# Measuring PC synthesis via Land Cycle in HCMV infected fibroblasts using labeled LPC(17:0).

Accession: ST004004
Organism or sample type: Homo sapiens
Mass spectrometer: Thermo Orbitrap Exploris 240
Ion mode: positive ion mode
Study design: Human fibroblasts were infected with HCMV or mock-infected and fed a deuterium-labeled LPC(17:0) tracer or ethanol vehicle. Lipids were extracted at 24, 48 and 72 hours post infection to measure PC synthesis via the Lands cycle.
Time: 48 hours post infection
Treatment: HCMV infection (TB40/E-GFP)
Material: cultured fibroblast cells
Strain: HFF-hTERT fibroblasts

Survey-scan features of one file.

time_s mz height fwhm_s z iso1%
381 520.509 9.6e4 4 - -
381 1131.638 9.1e4 3 1 73
381 786.564 8.3e4 11 1 52
381 544.457 7.7e4 16 - -
381 805.614 7.5e4 16 - -
381 822.563 7.3e4 11 - -
381 1241.773 6.1e4 3 - -
381 252.268 6.0e4 3 - -
381 1134.675 6.0e4 4 - -
382 771.514 3.7e5 4 1 41
382 721.645 3.2e5 9 1 48
382 395.350 2.0e5 4 - -
382 749.532 1.7e5 5 - -
382 766.558 1.6e5 4 1 47
382 816.574 1.4e5 9 1 65
382 793.496 1.1e5 5 - -
382 680.522 1.1e5 7 - -
382 566.454 1.1e5 8 - -
382 373.368 9.1e4 4 - -
382 391.318 7.8e4 4 - -
382 799.548 6.5e4 5 - -
382 660.497 6.5e4 6 - -
382 523.339 6.4e4 12 - -
383 926.574 3.8e5 5 1 54
383 931.530 2.5e5 5 1 57
383 765.512 1.3e5 8 - -
383 900.600 9.5e4 4 - -
383 705.553 8.7e4 7 1 56
383 953.511 8.5e4 5 - -
383 878.618 1.5e5 4 - -
383 649.518 1.2e5 5 - -
383 772.548 8.6e4 37 - -
383 710.511 7.7e4 8 - -
383 425.339 6.9e4 4 - -
384 804.611 1.3e5 16 - -
384 987.671 9.6e4 5 - -
384 497.382 9.4e4 55 - -
384 986.668 9.3e4 5 - -
384 648.496 6.6e4 4 - -
384 455.313 6.5e4 16 - -
384 467.221 6.5e4 21 - -
384 991.482 6.3e4 4 - -
385 929.511 6.5e5 5 1 57
385 433.331 1.4e5 14 1 30
385 997.499 1.3e5 5 1 66
385 362.339 1.1e5 4 - -
385 933.524 8.2e4 5 - -
385 923.501 7.9e4 4 - -
386 421.365 1.4e5 4 - -
386 494.405 7.6e4 4 - -
386 399.383 6.0e4 3 - -
387 775.548 6.5e5 4 1 42
387 757.537 2.0e5 7 1 62
387 608.465 1.4e5 10 1 43
387 887.498 1.3e5 6 1 44
387 1050.687 8.9e4 4 1 81
387 578.499 8.8e4 4 - -
387 834.238 7.9e4 21 - -
387 534.452 7.8e4 18 - -
387 876.668 7.2e4 6 - -
387 724.488 7.0e4 10 - -
387 720.538 6.7e4 3 - -
387 273.091 6.5e4 3 - -
387 819.511 5.1e5 4 1 41
387 751.567 1.4e5 21 - -
387 867.511 1.0e5 6 - -
388 840.574 2.5e5 15 - -
388 871.530 1.2e5 4 - -
388 846.532 1.1e5 9 - -
388 551.503 1.0e5 4 - -
388 955.527 7.1e4 4 - -
389 1026.692 6.8e5 5 1 60
389 1048.674 4.5e5 4 1 57
389 928.590 2.4e5 5 1 56
389 738.564 2.3e5 9 1 51
389 933.545 1.7e5 5 1 78
389 801.551 1.3e5 3 - -
389 706.538 1.1e5 4 - -
389 691.510 1.1e5 15 - -
389 467.493 1.0e5 3 - -
389 911.563 8.9e4 4 - -
389 866.573 7.6e4 7 - -
389 833.514 6.9e4 5 - -
389 806.553 6.4e4 14 - -
390 700.488 2.9e5 9 1 37
390 240.269 1.6e5 4 - -
390 808.511 1.5e5 23 - -
390 791.528 1.5e5 9 1 51
390 562.519 1.0e5 3 - -
390 651.535 9.0e4 7 1 32
390 761.588 8.9e4 23 - -
390 768.476 6.7e4 8 - -
390 812.579 6.6e4 10 - -
391 890.574 2.7e5 4 1 51
391 895.529 2.1e5 5 1 63
391 640.587 1.9e5 5 - -
391 613.519 1.6e5 5 - -
391 634.480 1.5e5 10 1 36
391 844.613 1.3e5 5 - -
391 952.594 1.3e5 3 - -
391 873.548 9.3e4 5 1 54
391 842.590 9.0e4 11 1 71
391 520.509 8.2e4 4 - -
391 785.512 7.0e4 7 - -
391 662.475 6.5e4 3 - -
392 924.268 5.2e5 4 1 64
392 463.378 2.9e5 5 1 32
392 445.368 1.8e5 5 - -
392 704.568 1.7e5 7 - -
392 699.541 1.1e5 9 1 38
392 480.405 6.8e4 5 - -
392 1038.692 2.6e5 3 1 45
392 690.507 2.2e5 15 - -
392 1277.771 1.7e5 4 1 81
392 1060.674 1.5e5 4 - -
392 536.504 1.3e5 6 - -
392 708.553 1.0e5 8 1 49
392 520.421 9.1e4 6 - -
392 425.174 8.1e4 13 - -
392 871.545 7.3e4 5 - -
392 721.586 6.6e4 4 1 64
393 802.595 2.3e5 16 - -
393 1255.788 2.0e5 4 1 68
393 402.283 1.3e5 6 - -
393 866.589 9.6e4 6 1 61
393 738.624 8.2e4 6 - -
393 576.496 6.6e4 6 - -
394 878.574 5.7e5 5 1 62
394 837.547 5.6e5 5 1 48
394 601.519 5.3e5 5 1 38
394 883.530 5.1e5 5 1 60
394 881.511 4.2e5 5 1 43
394 823.545 3.6e5 6 1 48
394 741.551 3.2e5 7 1 50
394 818.590 2.6e5 6 1 43
394 861.550 2.3e5 5 1 61
394 548.504 2.2e5 3 1 53
394 905.511 1.8e5 5 1 80
394 730.527 1.3e5 6 - -
394 801.563 1.1e5 5 1 75
394 949.499 1.0e5 5 - -
394 835.545 8.1e4 5 - -
394 365.305 7.9e4 5 - -
394 830.589 6.7e4 5 - -
394 938.667 6.4e4 4 - -
394 610.577 6.0e4 8 - -
395 711.540 6.3e5 9 1 50
395 469.365 2.6e5 3 - -
395 403.276 1.8e5 6 - -
395 470.368 1.4e5 4 - -
395 780.570 6.0e4 4 - -
396 401.279 5.2e5 7 - -
396 378.313 1.6e5 7 1 35
396 916.590 1.2e5 5 - -
396 417.253 1.1e5 7 - -
396 736.490 1.1e5 9 - -
396 779.527 1.0e5 10 - -
396 764.579 9.0e4 11 1 53
396 562.519 2.7e5 4 - -
396 480.418 2.3e5 4 1 29
396 1209.782 2.1e5 4 1 67
396 803.598 1.1e5 15 - -
396 1231.765 1.1e5 5 1 85
396 732.554 1.1e5 8 - -
396 396.324 8.8e4 3 - -
397 726.504 5.6e5 14 - -
397 738.549 3.3e5 4 1 46
397 716.567 2.3e5 3 1 37
397 698.556 2.0e5 3 - -
397 512.504 2.0e5 10 - -
397 528.404 1.1e5 11 - -
397 764.521 1.1e5 7 - -
397 602.512 6.1e4 4 - -
399 790.247 2.1e5 3 - -
399 886.621 1.7e5 4 1 52
399 792.245 1.0e5 4 - -
399 713.530 8.0e4 10 - -
399 712.491 7.8e4 3 - -
399 733.557 6.5e4 6 - -
399 440.358 6.5e4 33 - -
400 907.527 4.9e5 6 1 47
400 373.044 4.7e5 3 - -
400 357.013 3.4e5 3 1 20
400 638.655 2.9e5 5 1 43
400 864.639 2.6e5 4 1 67
400 401.075 2.4e5 3 - -
400 624.640 1.4e5 5 - -
400 354.373 1.3e5 3 - -
400 975.514 1.3e5 4 - -
400 342.997 1.1e5 3 - -
400 429.292 1.1e5 5 - -
400 225.043 9.5e4 4 - -
400 964.683 9.1e4 4 - -
400 513.507 7.7e4 8 - -
400 443.269 6.8e4 6 - -
400 788.519 6.6e4 5 - -
400 592.462 6.2e4 10 - -
401 771.514 6.6e5 5 1 35
401 1235.798 4.1e5 6 1 80
401 427.295 3.2e5 7 - -
